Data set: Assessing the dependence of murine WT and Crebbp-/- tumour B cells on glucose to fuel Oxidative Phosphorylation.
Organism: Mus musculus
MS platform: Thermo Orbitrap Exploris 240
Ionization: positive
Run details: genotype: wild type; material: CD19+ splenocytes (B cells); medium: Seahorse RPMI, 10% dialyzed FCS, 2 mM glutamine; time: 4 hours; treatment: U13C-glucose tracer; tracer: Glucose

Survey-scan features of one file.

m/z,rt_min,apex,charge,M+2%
103.087,4.64,5.4e5,-,-
140.082,4.64,6.6e4,-,-
87.055,4.64,4.8e4,-,-
102.091,4.64,4.8e4,-,-
164.143,4.65,6.7e5,-,-
212.088,4.65,2.3e5,-,-
570.458,4.65,4.9e4,-,-
478.171,4.65,4.7e4,-,-
615.990,4.65,4.1e4,-,-
343.190,4.67,7.5e4,-,-
86.097,4.68,7.6e5,1,-
514.312,4.71,1.2e5,1,-
243.159,4.71,5.2e4,-,-
84.044,4.71,4.0e4,-,-
164.143,4.73,6.6e5,-,-
133.105,4.73,2.5e5,-,-
370.234,4.73,1.7e5,-,-
213.101,4.73,1.1e5,-,-
212.139,4.73,5.4e4,-,-
132.105,4.73,5.3e4,-,-
267.174,4.73,5.3e4,-,-
492.187,4.73,5.0e4,-,-
330.264,4.73,4.5e4,-,-
244.133,4.73,4.3e4,-,-
388.254,4.73,4.1e4,-,-
271.190,4.73,4.0e4,-,-
202.144,4.75,4.3e4,-,-
122.097,4.79,6.0e5,-,-
137.046,4.79,1.2e5,-,-
269.088,4.81,9.5e4,-,-
267.232,4.86,4.3e4,-,-
72.081,4.87,4.1e4,-,-
103.087,4.89,5.8e5,-,-
98.071,4.89,5.7e5,-,-
124.087,4.89,3.5e5,-,-
101.071,4.89,1.3e5,-,-
152.054,4.89,6.8e4,-,-
117.139,4.90,5.8e4,-,-
239.106,4.92,4.5e4,-,-
104.053,4.93,7.4e4,-,-
133.032,4.95,1.3e5,-,-
171.102,5.04,4.3e4,-,-
95.061,5.06,7.7e5,-,-
194.085,5.07,7.4e5,-,-
103.087,5.07,6.8e5,-,-
98.071,5.07,6.6e5,-,-
124.087,5.07,2.8e5,-,-
101.071,5.07,2.0e5,-,-
122.071,5.07,1.0e5,-,-
110.071,5.07,9.2e4,-,-
140.082,5.07,7.1e4,-,-
87.055,5.07,6.8e4,-,-
176.128,5.09,4.5e4,-,-
445.667,5.11,4.7e4,-,-
139.050,5.14,1.9e5,-,-
123.055,5.14,7.5e4,-,-
100.078,5.15,4.8e4,-,-
176.092,5.17,8.5e4,-,-
416.185,5.17,6.3e4,-,-
297.279,5.17,4.1e4,-,-
205.097,5.18,5.2e5,-,-
138.055,5.18,9.9e4,-,-
190.107,5.20,5.5e5,-,-
188.071,5.20,4.2e5,1,-
277.199,5.22,6.1e4,-,-
343.186,5.22,4.2e4,-,-
120.066,5.23,1.5e5,-,-
98.071,5.28,5.0e5,-,-
124.087,5.28,2.3e5,-,-
212.088,5.29,2.8e5,-,-
171.108,5.29,4.0e4,-,-
224.113,5.31,7.4e4,-,-
645.127,5.33,7.1e4,-,-
212.137,5.33,5.0e4,-,-
126.055,5.33,4.2e4,-,-
98.071,5.34,5.3e5,-,-
101.071,5.34,1.9e5,-,-
126.103,5.34,1.1e5,-,-
110.071,5.34,9.9e4,-,-
434.039,5.36,1.2e5,-,-
300.202,5.37,4.3e4,-,-
486.281,5.39,3.6e5,1,-
276.196,5.39,3.4e5,-,-
405.199,5.39,3.3e5,1,-
315.301,5.39,1.4e5,-,-
353.207,5.39,1.4e5,-,-
452.395,5.39,9.6e4,-,-
299.258,5.39,6.7e4,-,-
311.258,5.39,5.7e4,-,-
392.288,5.39,5.1e4,-,-
553.323,5.39,5.1e4,-,-
255.159,5.39,5.0e4,-,-
328.202,5.39,4.8e4,-,-
281.211,5.39,4.8e4,-,-
285.242,5.39,4.7e4,-,-
288.253,5.39,4.6e4,-,-
243.196,5.39,4.5e4,-,-
614.484,5.39,4.0e4,-,-
212.090,5.40,2.6e5,-,-
166.086,5.40,5.5e4,-,-
188.128,5.40,4.8e4,-,-
147.092,5.42,7.4e5,-,-
244.093,5.42,1.5e5,-,-
244.133,5.42,4.0e4,-,-
316.069,5.43,7.5e4,-,-
212.077,5.43,4.2e4,-,-
98.071,5.45,5.3e5,-,-
101.071,5.45,2.9e5,-,-
124.087,5.45,2.5e5,-,-
126.103,5.45,1.1e5,-,-
455.181,5.45,7.1e4,-,-
168.113,5.47,4.3e4,-,-
315.159,5.48,6.3e5,-,-
212.033,5.50,6.6e4,-,-
240.123,5.50,4.3e4,-,-
166.975,5.50,4.3e4,-,-
212.090,5.54,3.2e5,-,-
105.074,5.54,2.9e5,-,-
127.050,5.58,1.8e5,-,-
400.887,5.58,4.5e4,-,-
100.078,5.58,4.3e4,-,-
171.118,5.58,4.3e4,-,-
461.139,5.59,4.7e4,-,-
212.088,5.61,3.4e5,-,-
124.087,5.62,4.6e5,-,-
101.071,5.62,2.1e5,-,-
126.103,5.62,1.7e5,-,-
128.082,5.62,1.6e5,-,-
126.131,5.62,6.9e4,-,-
111.092,5.62,6.6e4,-,-
339.621,5.64,2.2e5,2,-
152.057,5.64,5.7e4,-,-
256.059,5.64,5.6e4,-,-
183.138,5.64,4.5e4,-,-
705.094,5.64,4.3e4,-,-
467.147,5.64,4.2e4,-,-
186.124,5.65,4.5e5,-,-
286.105,5.65,4.2e4,-,-
171.115,5.67,1.0e5,-,-
212.137,5.67,8.5e4,-,-
166.107,5.67,8.3e4,-,-
224.113,5.69,5.5e4,-,-
445.666,5.69,4.6e4,-,-
212.089,5.70,4.0e5,-,-
85.076,5.70,2.0e5,-,-
383.205,5.70,7.9e4,-,-
168.096,5.70,4.1e4,-,-
147.092,5.72,6.3e5,-,-
166.072,5.72,3.6e5,1,-
104.073,5.72,1.0e5,-,-
329.280,5.72,7.4e4,-,-
208.170,5.72,4.3e4,-,-
309.181,5.72,4.0e4,-,-
200.128,5.73,4.6e4,-,-
72.081,5.75,1.4e5,-,-
255.232,5.75,6.4e4,-,-
336.148,5.75,5.6e4,-,-
168.123,5.75,4.5e4,-,-
212.101,5.76,6.1e5,-,-
204.114,5.76,1.2e5,-,-
326.160,5.76,6.3e4,-,-
519.176,5.76,6.0e4,-,-
237.185,5.76,5.8e4,-,-
90.055,5.76,5.0e4,-,-
150.128,5.78,3.8e5,-,-
79.125,5.78,2.9e5,-,-
365.272,5.78,1.1e5,-,-
212.107,5.78,1.1e5,-,-
167.163,5.78,1.1e5,-,-
381.188,5.78,9.0e4,-,-
196.097,5.78,6.6e4,-,-
246.137,5.78,5.4e4,-,-
494.006,5.78,5.2e4,-,-
236.081,5.78,4.7e4,-,-
207.065,5.78,4.3e4,-,-
187.097,5.78,4.2e4,-,-
339.220,5.78,4.1e4,-,-
280.121,5.79,2.2e5,-,-
627.116,5.79,1.2e5,1,-
330.239,5.79,1.1e5,-,-
170.100,5.79,8.3e4,-,-
250.654,5.79,7.5e4,-,-
293.633,5.79,7.3e4,-,-
172.110,5.79,7.0e4,-,-
510.353,5.79,5.5e4,-,-
496.445,5.79,4.8e4,-,-
430.597,5.79,4.7e4,-,-
516.413,5.79,4.6e4,-,-
122.097,5.81,5.1e5,-,-
416.028,5.81,1.4e5,-,-
290.073,5.81,6.7e4,-,-
529.336,5.81,5.1e4,-,-
613.182,5.81,4.8e4,-,-
415.202,5.81,4.4e4,-,-
89.071,5.81,4.3e4,-,-
272.222,5.81,4.3e4,-,-
238.107,5.81,4.1e4,-,-
384.213,5.81,4.0e4,-,-
147.092,5.82,7.0e5,-,-
337.224,5.82,6.0e5,1,-
126.134,5.82,3.4e5,-,-
290.123,5.82,1.3e5,-,-
198.124,5.82,1.1e5,-,-
385.197,5.82,7.9e4,-,-
439.211,5.82,7.3e4,-,-
126.117,5.82,7.0e4,-,-
616.177,5.82,6.9e4,-,-
314.269,5.82,5.0e4,-,-
523.232,5.82,4.8e4,-,-
741.306,5.82,4.8e4,-,-
405.191,5.82,4.8e4,-,-
175.133,5.82,4.7e4,-,-
240.123,5.82,4.6e4,-,-
267.232,5.82,4.0e4,-,-
172.116,5.84,7.7e5,1,-
213.095,5.84,7.6e5,-,-
364.268,5.84,5.6e5,-,-
186.124,5.84,5.5e5,-,-
382.201,5.84,5.3e5,-,-
422.185,5.84,2.5e5,-,-
505.222,5.84,2.5e5,-,-
195.088,5.84,2.3e5,-,-
394.190,5.84,2.0e5,-,-
168.069,5.84,2.0e5,-,-
196.080,5.84,2.0e5,-,-
578.274,5.84,1.5e5,1,-
210.112,5.84,1.4e5,-,-
438.305,5.84,1.4e5,-,-
370.234,5.84,1.4e5,-,-
506.206,5.84,1.3e5,-,-
365.252,5.84,1.3e5,-,-
380.174,5.84,1.3e5,-,-
185.128,5.84,1.2e5,-,-
421.201,5.84,1.2e5,-,-
438.179,5.84,1.1e5,-,-
176.128,5.84,1.0e5,-,-
154.086,5.84,1.0e5,-,-
410.185,5.84,1.0e5,-,-
447.161,5.84,9.8e4,-,-
513.326,5.84,9.2e4,-,-
615.262,5.84,8.8e4,-,-
396.169,5.84,7.4e4,-,-
550.709,5.84,7.2e4,-,-
236.128,5.84,6.9e4,-,-
300.144,5.84,6.8e4,-,-
243.134,5.84,6.7e4,-,-
294.134,5.84,6.5e4,-,-
375.171,5.84,6.5e4,-,-
226.994,5.84,6.4e4,-,-
281.150,5.84,6.0e4,-,-
309.181,5.84,5.9e4,-,-
216.066,5.84,5.8e4,-,-
126.103,5.84,5.6e4,-,-
251.054,5.84,5.4e4,-,-
335.158,5.84,5.4e4,-,-
216.095,5.84,5.2e4,-,-
209.069,5.84,5.1e4,-,-
353.252,5.84,5.0e4,-,-
225.148,5.84,5.0e4,-,-
442.157,5.84,4.8e4,-,-
366.284,5.84,4.8e4,-,-
244.133,5.84,4.6e4,-,-
512.416,5.84,4.5e4,-,-
312.144,5.84,4.3e4,-,-
207.149,5.84,4.3e4,-,-
193.159,5.84,4.1e4,-,-
184.097,5.84,4.0e4,-,-
169.086,5.84,4.0e4,-,-
405.172,5.86,8.0e4,-,-
226.992,5.86,6.0e4,-,-
212.090,5.87,4.8e5,-,-
336.612,5.87,7.8e4,-,-
126.143,5.87,6.3e4,-,-
156.077,5.87,5.0e4,-,-
110.060,5.87,4.7e4,-,-
331.002,5.87,4.3e4,-,-
589.994,5.87,4.0e4,-,-
401.195,5.89,1.0e5,-,-
295.227,5.89,4.1e4,-,-
147.092,5.90,6.0e5,-,-
240.109,5.90,2.1e5,-,-
279.159,5.90,6.9e4,-,-
182.085,5.90,4.9e4,-,-
171.108,5.92,6.6e4,-,-
400.888,5.92,4.7e4,-,-
223.169,5.92,4.6e4,-,-
257.175,5.92,4.2e4,-,-
194.102,5.93,1.6e5,-,-
96.064,5.93,5.9e4,-,-
467.147,5.97,4.3e4,-,-
117.068,5.98,8.0e4,-,-
85.076,5.98,6.8e4,-,-
291.069,6.00,1.1e5,-,-
113.090,6.00,9.9e4,-,-
445.666,6.00,4.6e4,-,-
343.186,6.00,4.5e4,-,-
256.059,6.00,4.4e4,-,-
118.086,6.01,5.8e5,-,-
166.975,6.01,5.3e4,-,-
231.134,6.03,1.5e5,-,-
157.097,6.03,8.7e4,-,-
499.285,6.03,5.9e4,-,-
117.068,6.04,1.7e5,-,-
327.008,6.04,1.1e5,-,-
309.148,6.04,9.0e4,-,-
461.139,6.04,7.9e4,-,-
212.033,6.04,4.5e4,-,-
288.600,6.04,4.1e4,-,-
515.988,6.04,4.1e4,-,-
328.162,6.06,3.9e5,-,-
119.081,6.06,7.9e4,-,-
340.123,6.06,6.2e4,-,-
160.097,6.07,2.2e5,-,-
405.136,6.07,4.1e4,-,-
147.092,6.09,5.6e5,-,-
498.281,6.09,1.9e5,-,-
329.154,6.09,1.4e5,-,-
194.048,6.09,1.1e5,-,-
428.239,6.09,4.8e4,-,-
286.176,6.09,4.4e4,-,-
97.991,6.11,1.2e5,-,-
503.124,6.11,1.2e5,-,-
354.202,6.11,1.1e5,-,-
212.143,6.11,5.6e4,-,-
267.174,6.11,4.9e4,-,-
116.072,6.12,7.2e5,-,-
164.143,6.12,4.9e5,-,-
139.018,6.12,9.0e4,-,-
267.232,6.12,4.6e4,-,-
329.164,6.12,4.3e4,-,-
125.107,6.12,4.1e4,-,-
144.102,6.12,4.0e4,-,-
204.123,6.14,4.7e5,-,-
116.074,6.14,3.6e5,-,-
282.120,6.14,3.3e5,1,-
222.112,6.14,2.6e5,-,-
213.123,6.14,2.3e5,-,-
446.169,6.14,1.4e5,-,-
656.253,6.14,1.2e5,-,-
232.112,6.14,6.6e4,-,-
328.202,6.14,4.9e4,-,-
355.187,6.14,4.2e4,-,-
229.118,6.14,4.2e4,-,-
284.295,6.14,4.0e4,-,-
243.159,6.14,4.0e4,-,-
294.033,6.17,8.4e4,-,-
130.159,6.17,7.9e4,-,-
104.107,6.17,5.9e4,-,-
505.120,6.17,4.9e4,-,-
425.188,6.17,4.2e4,-,-
430.597,6.18,4.8e4,-,-
283.165,6.18,4.4e4,-,-
323.175,6.20,6.2e4,-,-
349.994,6.20,5.2e4,-,-
368.600,6.20,4.0e4,-,-
229.122,6.21,8.2e4,-,-
341.009,6.21,5.1e4,-,-
869.155,6.21,4.1e4,-,-
175.123,6.23,7.9e5,-,-
292.036,6.23,2.5e5,-,-
146.081,6.23,9.9e4,-,-
714.029,6.23,6.7e4,-,-
290.002,6.23,5.6e4,-,-
212.136,6.23,4.8e4,-,-
183.996,6.23,4.3e4,-,-
122.096,6.24,5.2e5,-,-
163.116,6.24,1.5e5,-,-
716.026,6.24,1.3e5,-,-
338.342,6.24,4.2e4,-,-
193.095,6.26,1.5e5,-,-
212.052,6.26,7.1e4,-,-
343.006,6.26,7.1e4,-,-
316.069,6.26,6.1e4,-,-
212.110,6.26,5.5e4,-,-
119.070,6.26,5.2e4,-,-
148.060,6.26,4.7e4,-,-
171.108,6.26,4.6e4,-,-
181.999,6.26,4.6e4,-,-
90.091,6.28,5.6e5,-,-
79.008,6.28,7.1e4,-,-
555.536,6.28,4.6e4,-,-
177.043,6.29,3.8e5,-,-
79.230,6.29,9.5e4,-,-
154.044,6.29,4.4e4,-,-
212.088,6.31,4.7e5,-,-
313.983,6.31,6.2e4,-,-
189.123,6.31,4.2e4,-,-
175.123,6.32,7.1e5,-,-
212.089,6.32,5.6e5,-,-
164.143,6.34,4.7e5,-,-
79.452,6.34,1.2e5,-,-
714.565,6.34,4.5e4,-,-
163.116,6.35,2.6e5,-,-
204.123,6.37,3.1e5,-,-
79.008,6.37,1.4e5,-,-
165.055,6.37,1.2e5,-,-
229.155,6.37,7.4e4,-,-
136.076,6.37,5.9e4,-,-
333.169,6.40,8.7e4,-,-
79.674,6.41,9.9e4,-,-
